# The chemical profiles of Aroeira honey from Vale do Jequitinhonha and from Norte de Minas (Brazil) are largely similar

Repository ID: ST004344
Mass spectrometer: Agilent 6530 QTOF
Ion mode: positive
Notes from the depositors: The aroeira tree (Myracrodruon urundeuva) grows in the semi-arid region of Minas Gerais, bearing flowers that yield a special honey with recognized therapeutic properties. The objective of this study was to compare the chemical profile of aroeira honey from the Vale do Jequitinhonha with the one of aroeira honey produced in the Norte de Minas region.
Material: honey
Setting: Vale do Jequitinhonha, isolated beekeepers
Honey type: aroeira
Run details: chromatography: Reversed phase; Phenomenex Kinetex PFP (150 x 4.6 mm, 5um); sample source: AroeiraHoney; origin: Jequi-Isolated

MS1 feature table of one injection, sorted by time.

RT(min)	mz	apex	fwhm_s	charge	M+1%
11.09	323.140	1.8e3	4	-	-
11.09	308.088	1.4e3	9	-	-
11.10	121.060	3.2e3	6	-	-
11.10	329.163	3.2e3	13	-	-
11.10	387.093	3.0e3	4	-	-
11.10	274.170	1.4e3	8	-	-
11.10	155.103	1.3e3	10	-	-
11.10	163.107	1.1e3	7	-	-
11.11	108.076	2.5e3	48	-	-
11.11	351.132	2.5e3	6	-	-
11.11	128.949	2.2e3	18	-	-
11.11	109.026	2.2e3	9	-	-
11.11	149.057	1.8e3	3	-	-
11.11	391.127	1.6e3	8	-	-
11.11	325.111	1.3e3	16	-	-
11.11	375.184	1.3e3	5	-	-
11.11	183.097	1.2e3	9	-	-
11.11	271.110	1.2e3	4	-	-
11.11	239.124	1.2e3	4	-	-
11.12	281.066	2.1e3	4	-	-
11.12	201.075	1.6e3	8	-	-
11.13	327.140	2.5e3	7	-	-
11.13	335.144	1.8e3	5	-	-
11.13	309.125	1.6e3	6	-	-
11.13	353.298	1.6e3	24	-	-
11.13	217.045	1.4e3	9	-	-
11.14	344.146	2.1e3	10	-	-
11.14	127.035	1.8e3	37	-	-
11.14	357.129	1.7e3	5	-	-
11.14	128.950	1.6e3	4	-	-
11.14	271.151	1.3e3	4	-	-
11.14	254.077	2.0e3	5	-	-
11.15	340.175	3.8e3	5	2	34
11.15	162.052	2.2e3	6	-	-
11.15	120.041	1.5e3	7	-	-
11.15	444.240	1.4e3	4	-	-
11.15	280.151	1.2e3	5	-	-
11.16	657.365	2.8e3	4	1	31
11.16	401.176	2.0e3	8	1	38
11.16	160.071	1.8e3	14	-	-
11.16	348.160	1.7e3	5	-	-
11.16	239.086	1.5e3	8	-	-
11.16	265.096	1.4e3	8	-	-
11.16	148.036	1.3e3	5	-	-
11.16	213.038	1.2e3	7	-	-
11.16	268.115	1.1e3	4	-	-
11.16	381.176	1.1e3	9	-	-
11.17	362.214	5.1e3	4	1	25
11.17	498.257	2.3e3	4	-	-
11.17	153.087	2.2e3	4	-	-
11.17	331.173	2.1e3	7	-	-
11.17	169.118	1.7e3	7	-	-
11.17	116.927	1.4e3	13	-	-
11.17	150.122	1.1e3	7	-	-
11.18	553.280	4.7e3	4	1	30
11.18	151.108	3.2e3	6	-	-
11.18	109.061	2.0e3	4	-	-
11.18	415.129	1.8e3	6	1	29
11.18	554.278	1.5e3	5	-	-
11.18	229.140	1.4e3	5	-	-
11.18	517.221	1.3e3	7	-	-
11.19	123.113	2.8e3	7	-	-
11.19	333.154	2.7e3	7	-	-
11.19	305.061	1.8e3	5	-	-
11.19	248.088	1.8e3	4	-	-
11.19	182.184	1.5e3	6	-	-
11.19	289.124	1.4e3	16	-	-
11.19	317.116	1.4e3	10	-	-
11.19	261.123	1.2e3	6	-	-
11.19	251.085	2.4e3	6	-	-
11.19	347.166	2.2e3	18	-	-
11.19	149.058	1.8e3	4	-	-
11.19	128.948	1.7e3	14	-	-
11.19	502.184	1.7e3	5	-	-
11.19	121.097	1.7e3	15	-	-
11.19	201.121	1.4e3	6	-	-
11.19	182.187	1.3e3	8	-	-
11.19	353.292	1.3e3	6	-	-
11.20	297.236	2.6e3	14	-	-
11.20	311.141	2.1e3	6	-	-
11.20	269.131	1.4e3	4	-	-
11.20	305.126	1.3e3	9	-	-
11.20	445.172	1.2e3	5	-	-
11.20	317.150	1.2e3	3	-	-
11.20	369.058	1.1e3	21	-	-
11.21	501.185	5.5e3	6	1	26
11.21	160.987	3.8e3	6	-	-
11.21	315.153	2.1e3	5	-	-
11.21	483.173	1.7e3	13	-	-
11.21	263.119	1.6e3	5	-	-
11.21	303.146	1.4e3	5	-	-
11.21	265.137	1.3e3	7	-	-
11.21	229.137	1.3e3	10	-	-
11.21	350.100	1.2e3	17	-	-
11.21	167.103	1.1e3	16	-	-
11.21	121.093	1.1e3	3	-	-
11.22	372.169	1.2e3	8	-	-
11.22	153.129	1.2e3	8	-	-
11.22	285.125	1.2e3	7	-	-
11.22	126.964	1.2e3	14	-	-
11.23	266.114	3.4e3	4	-	-
11.23	118.915	2.7e3	12	-	-
11.23	299.136	2.5e3	4	-	-
11.23	239.083	1.1e3	9	-	-
11.24	109.065	1.9e3	9	-	-
11.24	348.083	1.5e3	11	-	-
11.24	139.072	1.3e3	11	-	-
11.24	221.011	1.1e3	4	-	-
11.24	279.115	1.1e3	11	-	-
11.25	135.040	3.5e3	8	-	-
11.25	237.102	1.2e3	12	-	-
11.25	313.168	1.6e3	8	-	-
11.25	231.143	1.5e3	4	-	-
11.26	177.087	3.4e3	5	-	-
11.26	244.938	2.2e3	41	-	-
11.26	162.108	1.3e3	8	-	-
11.26	261.041	1.1e3	12	-	-
11.27	144.041	4.0e3	5	-	-
11.27	118.062	3.7e3	7	-	-
11.27	205.082	1.9e3	5	-	-
11.27	265.021	1.5e3	8	-	-
11.27	352.093	1.3e3	9	-	-
11.27	199.998	1.2e3	4	-	-
11.28	335.098	3.6e3	52	-	-
11.28	159.078	2.2e3	4	-	-
11.28	239.120	2.1e3	11	-	-
11.28	449.787	1.3e3	31	-	-
11.29	109.097	5.0e3	8	-	-
11.29	211.061	1.8e3	6	-	-
11.29	253.100	1.7e3	8	-	-
11.29	195.095	1.6e3	6	-	-
11.29	268.060	1.4e3	9	-	-
11.29	225.040	1.2e3	5	-	-
11.30	123.076	1.7e3	4	-	-
11.30	198.122	1.6e3	31	-	-
11.30	346.150	1.3e3	4	-	-
11.30	153.125	2.1e3	7	-	-
11.30	121.096	2.0e3	4	-	-
11.30	133.060	1.7e3	8	-	-
11.30	397.145	1.3e3	7	-	-
11.30	442.173	1.1e3	3	-	-
11.31	446.168	2.3e3	7	1	40
11.31	299.107	1.3e3	7	-	-
11.32	267.114	3.8e3	10	-	-
11.32	232.128	3.2e3	63	-	-
11.32	214.083	2.1e3	5	-	-
11.32	211.127	2.0e3	6	-	-
11.32	240.939	2.0e3	9	-	-
11.32	307.116	2.0e3	5	-	-
11.32	186.144	1.4e3	37	-	-
11.32	417.138	1.3e3	6	-	-
11.33	423.152	3.1e3	4	1	32
11.33	186.088	2.9e3	5	-	-
11.33	273.097	1.7e3	7	-	-
11.33	417.204	1.5e3	9	-	-
11.33	227.126	1.3e3	3	-	-
11.34	344.143	1.7e3	6	-	-
11.34	373.179	1.6e3	7	-	-
11.35	343.141	3.9e3	4	-	-
11.35	362.187	3.4e3	5	2	33
11.35	271.148	1.8e3	4	-	-
11.35	235.094	1.4e3	4	-	-
11.35	221.113	1.3e3	12	-	-
11.35	149.052	2.1e3	5	-	-
11.35	159.079	1.7e3	6	-	-
11.35	370.167	1.5e3	4	-	-
11.35	409.175	1.2e3	4	-	-
11.35	300.082	1.2e3	5	-	-
11.36	167.033	1.8e3	6	-	-
11.36	144.076	1.7e3	6	-	-
11.36	179.140	1.4e3	5	-	-
11.37	388.160	3.7e3	7	-	-
11.37	264.050	3.3e3	5	-	-
11.37	393.185	1.9e3	7	-	-
11.37	420.197	1.6e3	3	-	-
11.37	701.389	1.5e3	5	-	-
11.37	209.110	1.5e3	10	-	-
11.37	441.297	1.4e3	6	-	-
11.37	223.060	1.2e3	4	-	-
11.37	373.159	1.2e3	5	-	-
11.38	240.990	1.8e3	3	-	-
11.38	250.070	1.6e3	5	-	-
11.38	105.030	1.5e3	8	-	-
11.38	123.038	1.3e3	8	-	-
11.38	632.253	1.2e3	7	-	-
11.39	221.062	2.7e3	5	-	-
11.39	369.060	2.3e3	5	-	-
11.39	262.970	2.1e3	6	-	-
11.39	403.119	2.1e3	6	-	-
11.39	251.083	1.7e3	5	-	-
11.39	348.081	1.4e3	6	-	-
11.39	223.059	1.3e3	3	-	-
11.39	389.159	1.3e3	6	-	-
11.39	377.146	1.3e3	4	-	-
11.39	231.097	1.2e3	4	-	-
11.39	361.147	1.2e3	7	-	-
11.39	321.118	1.1e3	8	-	-
11.40	302.990	4.7e3	5	-	-
11.40	349.096	4.3e3	43	-	-
11.40	225.011	4.3e3	5	-	-
11.40	377.084	4.1e3	3	-	-
11.40	375.067	2.8e3	4	-	-
11.40	232.059	2.5e3	5	-	-
11.40	160.986	2.5e3	5	-	-
11.40	347.166	2.3e3	7	-	-
11.40	575.088	2.0e3	4	-	-
11.40	332.135	2.0e3	13	-	-
11.40	403.125	1.9e3	6	-	-
11.40	287.010	1.7e3	4	-	-
11.40	398.113	1.7e3	3	-	-
11.40	337.091	1.6e3	4	-	-
11.40	222.018	1.5e3	3	-	-
11.40	178.974	1.4e3	3	-	-
11.40	581.105	1.4e3	4	-	-
11.40	273.001	1.4e3	5	-	-
11.40	106.036	1.4e3	2	-	-
11.40	179.067	1.3e3	14	-	-
11.40	161.023	1.3e3	6	-	-
11.40	243.055	1.2e3	6	-	-
11.40	373.126	1.2e3	4	-	-
11.40	323.103	1.1e3	5	-	-
11.41	220.021	4.2e3	4	-	-
11.41	265.033	3.9e3	5	-	-
11.41	193.011	3.9e3	5	-	-
11.41	559.112	3.8e3	3	1	57
11.41	335.097	3.6e3	10	-	-
11.41	177.989	3.5e3	5	-	-
11.41	389.115	3.5e3	4	-	-
11.41	439.051	3.2e3	4	-	-
11.41	108.051	3.1e3	6	-	-
11.41	385.074	3.1e3	6	-	-
11.41	217.030	3.1e3	4	-	-
11.41	178.993	2.8e3	4	-	-
11.41	135.111	2.1e3	9	-	-
11.41	163.001	2.1e3	5	-	-
11.41	190.996	2.1e3	5	-	-
11.41	575.159	2.0e3	3	-	-
11.41	202.004	1.8e3	4	-	-
11.41	223.021	1.8e3	4	-	-
11.41	252.054	1.7e3	3	-	-
11.41	423.073	1.7e3	2	-	-
11.41	271.085	1.6e3	3	-	-
11.41	237.072	1.6e3	3	-	-
11.41	194.991	1.5e3	4	-	-
11.41	433.116	1.5e3	4	-	-
11.41	379.087	1.5e3	4	-	-
11.41	455.028	1.4e3	4	-	-
11.41	189.040	1.3e3	3	-	-
11.41	277.092	1.3e3	4	-	-
11.41	122.126	1.3e3	8	-	-
11.41	523.157	1.3e3	3	-	-
11.41	391.130	1.2e3	4	-	-
11.41	130.060	5.4e3	6	-	-
11.41	210.963	4.0e3	5	-	-
11.41	248.073	3.5e3	6	-	-
11.41	367.137	2.8e3	6	-	-
11.41	597.306	2.8e3	5	-	-
11.41	227.009	2.6e3	5	-	-
11.41	521.162	2.6e3	4	-	-
11.41	369.095	2.1e3	7	-	-
11.41	483.168	2.0e3	6	-	-
11.41	107.044	1.9e3	6	-	-
11.41	249.068	1.7e3	4	-	-
11.41	240.987	1.5e3	2	-	-
11.41	425.163	1.4e3	4	-	-
11.41	429.151	1.2e3	6	-	-
11.41	127.973	1.2e3	3	-	-
11.41	233.071	1.2e3	7	-	-
11.41	167.063	1.2e3	11	-	-
11.41	323.134	1.1e3	4	-	-
11.41	370.100	1.1e3	4	-	-
11.42	231.063	4.6e3	5	-	-
11.42	254.108	3.3e3	4	-	-
11.42	427.096	3.1e3	8	-	-
11.42	331.101	2.8e3	5	-	-
11.42	244.934	1.7e3	18	-	-
11.42	295.110	1.6e3	4	-	-
11.42	136.070	1.6e3	13	-	-
11.42	247.081	1.5e3	6	-	-
11.42	503.176	1.3e3	3	-	-
11.42	573.231	1.3e3	3	-	-
11.43	329.165	2.9e3	48	1	36
11.43	363.109	2.4e3	9	1	30
11.43	287.142	1.4e3	11	-	-
11.43	261.039	1.3e3	4	-	-
11.43	137.958	1.1e3	9	-	-
11.44	493.221	4.8e3	5	-	-
11.44	235.090	3.3e3	7	-	-
11.44	393.148	2.6e3	8	-	-
11.44	315.150	2.3e3	12	-	-
11.44	149.053	2.2e3	8	-	-
11.44	263.082	1.9e3	4	-	-
11.44	403.188	1.4e3	12	-	-
11.44	210.141	1.3e3	3	-	-
11.44	167.029	1.1e3	3	-	-
11.45	151.105	2.4e3	7	-	-
11.45	372.165	2.3e3	4	-	-
11.45	204.001	2.1e3	4	-	-
11.45	214.032	1.3e3	5	-	-
11.45	139.070	1.2e3	5	-	-
11.45	348.172	1.2e3	5	-	-
11.45	401.154	1.2e3	5	-	-
11.45	128.137	1.1e3	9	-	-
11.46	207.132	3.5e3	5	-	-
11.46	137.090	2.3e3	10	-	-
11.46	211.124	1.4e3	7	-	-
11.46	225.142	3.4e3	9	-	-
11.46	174.085	2.3e3	6	-	-
11.46	109.061	1.7e3	10	-	-
11.46	167.026	1.5e3	7	-	-
11.46	186.144	1.4e3	10	-	-
11.46	159.077	1.4e3	8	-	-
11.47	348.114	1.5e3	4	-	-
11.47	126.962	1.3e3	23	-	-
11.47	145.047	1.3e3	5	-	-
11.47	179.136	1.3e3	17	-	-
11.47	339.223	1.2e3	3	-	-
11.48	230.006	4.3e3	4	-	-
11.48	144.039	3.7e3	5	-	-
11.48	120.071	2.2e3	3	-	-
11.48	219.978	1.4e3	3	-	-
11.49	348.082	1.2e3	5	-	-
11.50	163.069	2.5e3	8	-	-
11.50	270.082	2.0e3	3	-	-
11.50	145.044	1.4e3	4	-	-
11.50	247.084	1.2e3	6	-	-
11.50	114.085	1.2e3	9	-	-
11.50	111.084	1.2e3	7	-	-
11.51	273.160	1.5e3	3	-	-
11.51	288.189	1.4e3	8	-	-
11.51	271.107	1.4e3	16	-	-
11.51	268.057	1.3e3	10	-	-
11.52	172.033	2.7e3	5	-	-
11.52	310.101	2.1e3	5	-	-
11.52	350.098	1.4e3	19	-	-
11.52	265.017	1.3e3	4	-	-
11.52	283.138	3.7e3	5	-	-
11.52	263.148	2.4e3	5	-	-
11.52	309.119	2.0e3	6	-	-
11.52	348.122	1.3e3	7	-	-
11.52	150.123	1.3e3	8	-	-
11.52	104.103	1.2e3	4	-	-
11.52	261.127	1.2e3	3	-	-
11.53	384.200	4.3e3	4	2	32
11.53	171.144	3.6e3	6	-	-
11.53	235.087	2.4e3	7	-	-
11.53	378.089	1.6e3	5	-	-
11.53	369.089	1.5e3	4	-	-
11.53	317.119	1.4e3	4	-	-
11.53	397.133	1.3e3	2	-	-
11.53	109.064	1.3e3	4	-	-
11.53	325.267	1.2e3	17	-	-
11.54	331.100	4.4e3	4	-	-
11.54	123.075	2.2e3	6	-	-
11.54	207.131	2.2e3	4	-	-
11.54	279.109	1.3e3	5	-	-
11.55	296.122	4.0e3	4	-	-
11.55	384.196	2.9e3	5	-	-
11.55	282.106	2.6e3	5	-	-
11.55	172.069	2.4e3	6	-	-
11.55	153.084	2.1e3	6	-	-
11.55	353.298	1.6e3	51	-	-
11.55	280.124	1.3e3	4	-	-
11.56	240.132	2.3e3	6	-	-
11.56	441.292	1.8e3	25	2	88
11.56	109.071	1.4e3	3	-	-
11.56	253.133	1.4e3	5	-	-
11.56	336.116	1.4e3	3	-	-
11.56	253.099	1.3e3	6	-	-
11.56	195.094	1.2e3	6	-	-
11.56	284.051	1.2e3	4	-	-
11.56	295.110	1.1e3	8	-	-
11.57	625.245	4.5e3	3	1	36
11.57	193.065	3.8e3	8	-	-
11.57	212.083	2.6e3	6	-	-
11.57	157.117	2.2e3	5	-	-
11.57	339.220	1.6e3	3	-	-
11.57	245.071	1.5e3	18	-	-
11.57	641.210	1.3e3	2	-	-
11.57	411.165	1.3e3	3	-	-
11.57	611.259	1.3e3	4	-	-
11.57	321.118	1.3e3	8	-	-
11.57	465.138	1.2e3	6	-	-
11.57	367.125	1.2e3	6	-	-
11.57	421.165	5.4e3	4	1	32
11.57	431.131	4.7e3	5	1	31
11.57	603.265	4.2e3	3	-	-
11.57	255.053	3.9e3	6	-	-
11.57	249.035	3.9e3	6	-	-
11.57	171.096	3.0e3	4	-	-
11.57	185.111	2.7e3	10	-	-
11.57	407.118	2.3e3	7	-	-
11.57	252.102	2.3e3	8	-	-
11.57	609.258	2.1e3	3	-	-
11.57	453.109	2.0e3	4	-	-
11.57	279.084	1.8e3	6	-	-
11.57	393.181	1.7e3	4	-	-
11.57	149.088	1.6e3	10	-	-
11.57	647.228	1.6e3	3	-	-
11.57	361.108	1.5e3	7	-	-
